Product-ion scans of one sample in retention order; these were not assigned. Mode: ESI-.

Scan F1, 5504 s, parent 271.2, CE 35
mass/charge, Abund
253.2, 100.0
225.1, 39.6
227.1, 11.7
235.2, 9.1

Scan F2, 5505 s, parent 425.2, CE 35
mass/charge, Abund
407.3, 100.0
406.5, 32.9
388.9, 19.2
381.6, 18.5
327.5, 16.9
380.9, 12.5
367.4, 12.3
277.2, 10.0
345.6, 9.0
357.1, 7.9
257.2, 7.7
365.7, 7.0
338.4, 6.9
271.2, 6.8

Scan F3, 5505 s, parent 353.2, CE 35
mass/charge, Abund
335.2, 100.0
337.2, 21.0
259.2, 7.5
336.0, 7.0
325.4, 5.0
309.3, 4.7

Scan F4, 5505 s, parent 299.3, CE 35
mass/charge, Abund
281.3, 100.0
253.2, 77.8
255.1, 64.9
283.1, 24.2
237.3, 18.9
263.3, 18.8
280.6, 14.3
199.3, 12.7
261.8, 11.5
227.2, 10.3
282.1, 9.5
243.9, 9.0
279.3, 8.0
243.1, 7.9

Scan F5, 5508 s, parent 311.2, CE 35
mass/charge, Abund
182.9, 100.0
293.2, 47.9
249.2, 44.9
184.0, 19.8
311.3, 18.4
197.0, 18.2
247.2, 10.1
267.2, 7.2
198.0, 6.3
295.2, 4.4
170.0, 4.3

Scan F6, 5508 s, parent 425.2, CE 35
mass/charge, Abund
407.2, 100.0
353.2, 51.1
381.4, 26.4
346.2, 23.1
408.1, 22.5
371.5, 15.8
408.8, 15.2
327.3, 14.2
389.1, 13.0
393.4, 12.3
366.7, 11.9
293.1, 9.5
227.1, 9.2
425.3, 9.0

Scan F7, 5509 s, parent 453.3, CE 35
mass/charge, Abund
407.4, 100.0
435.4, 12.7
434.4, 4.9

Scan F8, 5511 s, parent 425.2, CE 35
mass/charge, Abund
407.2, 100.0
381.3, 44.9
379.5, 30.3
389.1, 27.0
172.8, 24.8
365.5, 22.8
371.4, 19.5
301.2, 16.3
296.9, 15.3
344.5, 13.1
353.2, 12.8
327.3, 11.0
361.2, 10.1
217.1, 10.1

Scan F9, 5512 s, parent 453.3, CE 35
mass/charge, Abund
407.3, 100.0
435.1, 13.3
409.4, 5.2

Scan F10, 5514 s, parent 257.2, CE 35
mass/charge, Abund
239.1, 100.0
213.2, 73.5
211.3, 35.5
241.1, 28.1
239.9, 21.4
195.1, 10.9
197.3, 9.4
221.6, 7.0
220.9, 5.9
241.9, 5.3
169.1, 4.9

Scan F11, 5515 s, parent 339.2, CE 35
mass/charge, Abund
321.2, 100.0
183.0, 77.4
323.3, 20.4
184.1, 11.5
271.3, 10.9
339.2, 9.6
197.1, 9.4
295.4, 7.5
275.6, 6.1
170.1, 4.8
311.4, 4.4

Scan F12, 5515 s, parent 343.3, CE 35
mass/charge, Abund
325.3, 100.0
327.3, 9.4
311.3, 7.6
299.3, 4.0

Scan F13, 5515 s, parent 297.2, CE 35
mass/charge, Abund
253.3, 100.0
182.9, 59.6
279.2, 59.0
184.0, 21.8
261.9, 12.5
197.0, 8.7
297.3, 8.4
198.0, 4.9
225.1, 4.8
233.4, 4.2
239.4, 4.1

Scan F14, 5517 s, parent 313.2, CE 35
mass/charge, Abund
295.2, 100.0
253.3, 63.2
251.3, 49.5
269.1, 14.7
185.0, 7.7
267.2, 7.6
277.4, 7.5
269.9, 7.1
297.3, 5.5
219.2, 4.9
249.6, 4.7
199.2, 4.1

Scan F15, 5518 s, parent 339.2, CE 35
mass/charge, Abund
321.2, 100.0
183.0, 67.3
323.3, 33.4
271.4, 12.6
183.9, 11.3
239.1, 8.3
322.1, 7.3
197.0, 7.1
339.2, 6.1
275.4, 5.8
197.8, 5.1
297.1, 4.7
225.2, 4.5
291.3, 4.4

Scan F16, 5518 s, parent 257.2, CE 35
mass/charge, Abund
239.1, 100.0
211.2, 65.3
213.1, 46.4
241.2, 39.5
240.0, 13.3
195.0, 12.7
177.0, 11.3
130.0, 8.0
221.0, 6.7
183.1, 6.5
237.2, 5.3
242.2, 4.6
197.2, 4.5
185.0, 4.1

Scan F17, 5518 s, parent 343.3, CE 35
mass/charge, Abund
325.3, 100.0
327.2, 9.6
299.0, 5.3

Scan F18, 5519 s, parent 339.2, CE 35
mass/charge, Abund
183.0, 100.0
321.3, 97.4
323.4, 20.7
184.0, 14.5
271.2, 13.4
339.3, 12.8
295.4, 12.1
197.1, 7.9
322.6, 7.6
275.3, 6.7
311.3, 6.2
170.0, 5.7

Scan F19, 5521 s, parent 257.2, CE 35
mass/charge, Abund
239.1, 100.0
211.1, 33.3
221.0, 25.8
213.3, 22.8
197.2, 10.2
229.1, 9.5
195.2, 8.6
129.8, 7.2
126.8, 6.5
227.2, 5.9
199.0, 5.9
172.9, 5.8
95.0, 5.4
193.6, 5.1

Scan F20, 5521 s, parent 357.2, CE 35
mass/charge, Abund
339.2, 100.0
341.4, 20.0
285.2, 6.4
315.3, 5.6
299.3, 5.3
229.2, 5.0
297.3, 4.9
243.1, 4.8
271.3, 4.3
323.3, 4.2
313.2, 4.1

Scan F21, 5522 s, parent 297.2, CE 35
mass/charge, Abund
253.3, 100.0
183.0, 79.0
279.3, 63.9
261.9, 34.0
183.9, 16.9
197.0, 11.7
297.3, 10.6
254.8, 8.3
225.0, 7.1
198.1, 5.1
237.2, 4.6
281.3, 4.5
260.9, 4.5

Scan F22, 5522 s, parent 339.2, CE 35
mass/charge, Abund
321.3, 100.0
183.0, 60.8
323.2, 28.0
271.2, 11.1
339.2, 8.1
197.1, 6.0
183.9, 5.6
322.4, 5.6
170.0, 4.7
255.3, 4.7
295.6, 4.4
275.5, 4.3

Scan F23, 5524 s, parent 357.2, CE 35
mass/charge, Abund
339.3, 100.0
341.4, 21.7
299.3, 6.6
271.3, 5.6
283.3, 4.1

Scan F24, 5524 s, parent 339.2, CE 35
mass/charge, Abund
321.2, 100.0
183.0, 61.3
323.3, 27.5
295.2, 16.0
184.1, 11.7
339.2, 8.2
271.2, 7.8
245.3, 6.3
197.0, 5.5
275.5, 5.3
197.9, 4.5

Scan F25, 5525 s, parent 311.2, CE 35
mass/charge, Abund
182.9, 100.0
249.2, 59.1
293.2, 51.3
184.1, 25.1
311.3, 21.3
267.2, 15.3
247.3, 12.6
197.1, 10.2
169.9, 6.7
198.2, 4.7
239.3, 4.3

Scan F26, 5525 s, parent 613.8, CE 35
mass/charge, Abund
595.1, 100.0
277.5, 56.3
578.3, 50.3
568.0, 35.0
336.1, 28.4
570.4, 26.1
569.3, 23.3
589.9, 20.9
553.4, 20.3
522.2, 19.7
549.4, 19.2
430.9, 18.8
357.2, 18.5
356.2, 18.2

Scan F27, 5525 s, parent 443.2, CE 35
mass/charge, Abund
387.4, 100.0
425.0, 62.5
293.1, 32.6
375.3, 27.4
398.7, 20.2
389.4, 20.0
353.3, 19.8
390.4, 18.6
388.7, 17.0
396.9, 14.5
415.3, 14.4
381.8, 12.5
339.2, 10.6
371.2, 10.4

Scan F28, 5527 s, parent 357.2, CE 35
mass/charge, Abund
339.3, 100.0
341.4, 23.2
271.3, 10.9
229.1, 9.8
285.4, 9.1
323.3, 7.2
259.1, 5.6
243.1, 5.6
299.3, 5.4
257.1, 5.0
215.1, 5.0
313.4, 4.7
321.1, 4.2

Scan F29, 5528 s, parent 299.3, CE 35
mass/charge, Abund
281.1, 100.0
253.2, 54.2
283.2, 37.5
255.2, 15.5
263.5, 13.9
215.3, 13.8
254.0, 12.5
200.8, 11.3
182.9, 9.5
282.0, 9.3
184.9, 7.6
240.9, 7.1
99.1, 6.9
199.2, 6.8

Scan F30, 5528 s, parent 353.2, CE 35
mass/charge, Abund
335.2, 100.0
337.1, 12.1
259.3, 10.4
309.2, 6.1
285.4, 5.5

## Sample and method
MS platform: LTQ-FT (Thermo Fisher Scientific)
Sample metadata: blank injection
Dataset: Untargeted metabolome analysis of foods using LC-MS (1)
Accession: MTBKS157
